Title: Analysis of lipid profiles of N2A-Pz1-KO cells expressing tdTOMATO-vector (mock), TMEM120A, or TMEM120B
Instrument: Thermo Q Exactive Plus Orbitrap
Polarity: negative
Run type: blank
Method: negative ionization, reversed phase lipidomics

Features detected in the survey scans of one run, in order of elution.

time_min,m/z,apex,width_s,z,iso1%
12.37,457.0818,4.2e4,26,-,-
12.37,207.0308,4.1e4,8,-,-
12.37,256.2394,3.9e4,4,-,-
12.37,917.5326,3.5e4,5,-,-
12.38,314.0779,3.1e4,4,-,-
12.38,236.0416,2.8e4,5,-,-
12.38,493.0397,2.5e4,16,-,-
12.38,755.2980,2.1e4,10,-,-
12.39,347.2882,4.8e4,2,-,-
12.39,643.4891,4.7e4,4,-,-
12.39,252.0014,3.9e4,5,-,-
12.39,593.1763,3.8e4,6,-,-
12.39,208.9908,3.5e4,11,-,-
12.39,238.0373,3.4e4,5,-,-
12.39,280.9574,2.9e4,17,-,-
12.39,515.2572,6.8e4,10,-,-
12.39,592.2921,4.2e4,7,-,-
12.39,694.2840,3.6e4,6,-,-
12.39,229.9694,3.2e4,6,-,-
12.39,205.0867,2.7e4,25,-,-
12.40,220.0268,7.3e4,82,-,-
12.40,383.3166,4.8e4,19,-,-
12.40,260.0453,3.0e4,30,-,-
12.40,679.2652,2.5e4,7,-,-
12.40,202.0264,2.1e4,17,-,-
12.40,255.1964,1.9e4,3,-,-
12.41,373.3128,7.9e4,11,-,-
12.41,537.0162,4.0e4,2,-,-
12.41,289.0339,3.2e4,14,-,-
12.41,381.0089,2.9e4,19,-,-
12.41,261.0026,2.7e4,8,-,-
12.41,221.0465,2.4e4,22,-,-
12.41,403.2640,2.4e4,5,-,-
12.41,533.1550,2.4e4,7,-,-
12.41,497.3002,2.2e4,9,-,-
12.41,674.2968,2.1e4,3,-,-
12.41,246.1009,2.0e4,12,-,-
12.42,261.0243,5.2e4,18,-,-
12.42,264.1605,3.9e4,5,-,-
12.42,433.0447,2.7e4,12,-,-
12.42,218.0064,2.7e4,7,-,-
12.42,483.2620,2.5e4,9,-,-
12.42,478.0306,1.9e4,13,-,-
12.43,501.2419,6.0e4,78,-,-
12.43,510.9882,3.9e4,8,-,-
12.43,231.9784,3.8e4,4,-,-
12.43,581.3632,3.6e4,6,-,-
12.43,491.0428,3.2e4,24,-,-
12.43,508.9910,1.8e4,7,-,-
12.44,345.2880,3.8e4,5,-,-
12.44,217.9617,2.3e4,21,-,-
12.44,205.9424,2.0e4,35,-,-
12.44,235.0062,1.9e4,3,-,-
12.44,229.1444,1.8e4,10,-,-
12.44,352.2546,1.7e4,6,-,-
12.45,522.3220,3.8e4,13,-,-
12.45,372.3165,3.2e4,5,-,-
12.45,233.1180,2.2e4,17,-,-
12.45,224.0233,8.0e4,72,-,-
12.45,495.3031,3.5e4,13,-,-
12.45,402.1632,2.0e4,4,-,-
12.46,307.0272,2.0e4,52,-,-
12.46,359.2972,1.8e4,6,-,-
12.46,429.1538,1.8e4,6,-,-
12.47,482.2541,3.4e4,5,-,-
12.47,459.0790,3.0e4,6,-,-
12.47,496.3066,2.1e4,5,-,-
12.47,316.9073,1.8e4,6,-,-
12.47,243.1601,1.7e4,5,-,-
12.48,362.2606,2.0e4,14,-,-
12.49,383.0451,1.7e4,6,-,-
12.49,340.2103,1.7e4,13,-,-
12.50,445.3513,1.7e4,6,-,-
12.51,207.9945,2.3e4,20,-,-
12.51,211.0588,2.0e4,24,-,-
12.51,257.2398,5.5e4,13,-,-
12.51,471.2620,2.5e4,9,-,-
12.51,267.2330,2.1e4,8,-,-
12.51,314.9784,1.9e4,43,-,-
12.51,289.0305,1.8e4,26,-,-
12.52,239.0949,2.0e4,18,-,-
12.53,485.4208,1.8e4,4,-,-
12.54,209.0043,6.4e4,16,-,-
12.54,388.0294,6.1e4,73,-,-
12.54,583.2449,3.6e4,13,-,-
12.54,229.9424,2.3e4,44,-,-
12.54,363.2516,1.7e4,26,-,-
12.55,480.0276,2.0e4,7,-,-
12.56,240.0593,5.9e4,10,-,-
12.56,221.0231,5.8e4,57,-,-
12.56,968.2284,3.6e4,12,1,85
12.56,455.0849,2.6e4,32,-,-
12.56,421.3298,2.6e4,6,-,-
12.56,254.9610,1.8e4,30,-,-
12.57,941.2099,2.4e4,11,1,83
12.58,218.9580,4.2e4,33,-,-
12.58,231.9785,2.5e4,6,-,-
12.58,223.1340,2.1e4,6,-,-
12.58,971.2270,2.0e4,8,-,-
12.59,944.2079,2.1e4,6,-,-
12.59,315.0818,1.7e4,5,-,-
12.60,297.0469,4.3e4,11,-,-
12.60,365.2365,2.0e4,15,-,-
12.60,755.2976,1.9e4,4,-,-
12.60,248.9826,1.7e4,13,-,-
12.61,347.0110,1.8e4,9,-,-
12.63,243.9529,6.7e4,18,-,-
12.63,267.0520,1.9e4,38,-,-
12.63,276.9917,1.7e4,3,-,-
12.64,511.0171,2.2e4,27,-,-
12.64,296.0083,1.9e4,43,-,-
12.64,508.9910,1.8e4,9,-,-
12.64,633.0354,2.8e4,8,-,-
12.64,640.6248,2.7e4,10,-,-
12.64,227.1289,1.7e4,22,-,-
12.65,403.0000,4.0e4,47,-,-
12.65,201.0769,2.1e4,4,-,-
12.65,743.1943,1.8e4,15,-,-
12.66,665.2480,1.8e4,22,-,-
12.67,485.0029,2.2e4,17,-,-
12.67,410.9930,2.0e4,60,-,-
12.68,218.0064,2.1e4,19,-,-
12.68,299.2016,1.9e4,39,-,-
12.69,267.2330,1.9e4,10,-,-
12.70,233.0434,1.8e4,22,-,-
12.71,237.0409,2.5e4,26,-,-
12.71,471.2621,1.7e4,12,-,-
12.71,551.0317,7.3e4,61,-,-
12.71,404.9844,2.8e4,22,-,-
12.72,653.1433,1.9e4,9,-,-
12.72,595.1191,1.8e4,8,-,-
12.73,387.0039,1.8e4,47,-,-
12.74,593.1220,6.1e4,10,-,-
12.75,420.2423,3.1e4,48,-,-
12.75,403.2641,2.2e4,31,-,-
12.75,375.9849,2.0e4,16,-,-
12.75,514.9823,1.7e4,12,-,-
12.76,257.2398,4.3e4,6,-,-
12.77,455.0134,6.9e4,74,-,-
12.77,594.1221,2.9e4,10,-,-
12.77,265.0302,2.1e4,52,-,-
12.77,521.3541,2.0e4,5,-,-
12.78,320.9968,4.9e4,66,-,-
12.79,564.3443,7.3e4,10,-,-
12.79,522.3222,4.1e4,12,-,-
12.79,683.1738,2.3e4,12,-,-
12.79,581.3635,2.0e4,17,-,-
12.79,369.3008,1.7e4,14,-,-
12.80,264.0337,3.0e4,26,-,-
12.83,565.3477,3.2e4,10,-,-
12.83,257.2398,4.7e4,6,-,-
12.83,619.3098,3.7e4,12,1,47
12.83,261.0025,2.1e4,20,-,-
12.84,362.9815,7.7e4,139,-,-
12.85,347.0110,1.8e4,12,-,-
12.88,297.0470,4.2e4,9,-,-
12.88,1042.2458,3.5e4,11,-,-
12.88,760.5159,3.1e4,17,1,50
12.88,1016.2279,2.7e4,7,1,85
12.88,415.3599,2.4e4,15,-,-
12.89,315.0751,7.0e4,10,-,-
12.89,1044.2443,2.9e4,13,-,-
12.89,457.4261,2.8e4,8,-,-
12.89,224.0279,1.8e4,9,-,-
12.89,374.0137,1.7e4,21,-,-
12.90,1015.2271,2.4e4,8,-,-
12.90,649.4489,2.2e4,10,-,-
12.90,346.1771,2.0e4,11,-,-
12.91,1043.2460,3.2e4,10,-,-
12.91,229.1809,2.0e4,35,-,-
12.92,417.3206,6.8e4,14,-,-
12.92,313.3023,4.9e4,11,-,-
12.92,241.0565,4.8e4,6,-,-
12.92,435.3455,3.2e4,14,-,-
12.92,557.3048,2.8e4,10,-,-
12.93,648.4457,4.9e4,9,-,-
12.93,447.3455,4.1e4,17,-,-
12.93,470.0324,3.2e4,55,-,-
12.93,628.4601,3.2e4,7,1,33
12.93,475.1746,2.9e4,21,-,-
12.93,233.0297,2.8e4,21,-,-
12.93,639.3077,2.1e4,6,-,-
12.93,579.3936,1.9e4,27,-,-
12.93,239.0954,1.9e4,11,-,-
12.93,1045.2444,1.7e4,10,-,-
12.94,240.0593,5.6e4,12,-,-
12.94,407.2835,4.8e4,8,-,-
12.94,450.0450,3.7e4,74,-,-
12.94,730.4497,1.8e4,4,-,-
12.94,695.0523,1.7e4,7,-,-
12.95,314.0818,2.9e4,13,-,-
12.95,834.5304,2.5e4,11,-,-
12.95,476.3048,2.4e4,9,-,-
12.95,421.2989,2.2e4,8,-,-
12.95,459.3668,1.9e4,11,-,-
12.96,411.3479,4.2e4,30,-,-
12.96,398.9817,2.1e4,44,-,-
12.96,416.3235,3.2e4,10,-,-
12.96,455.3141,2.0e4,11,-,-
12.96,1018.2257,1.9e4,8,-,-
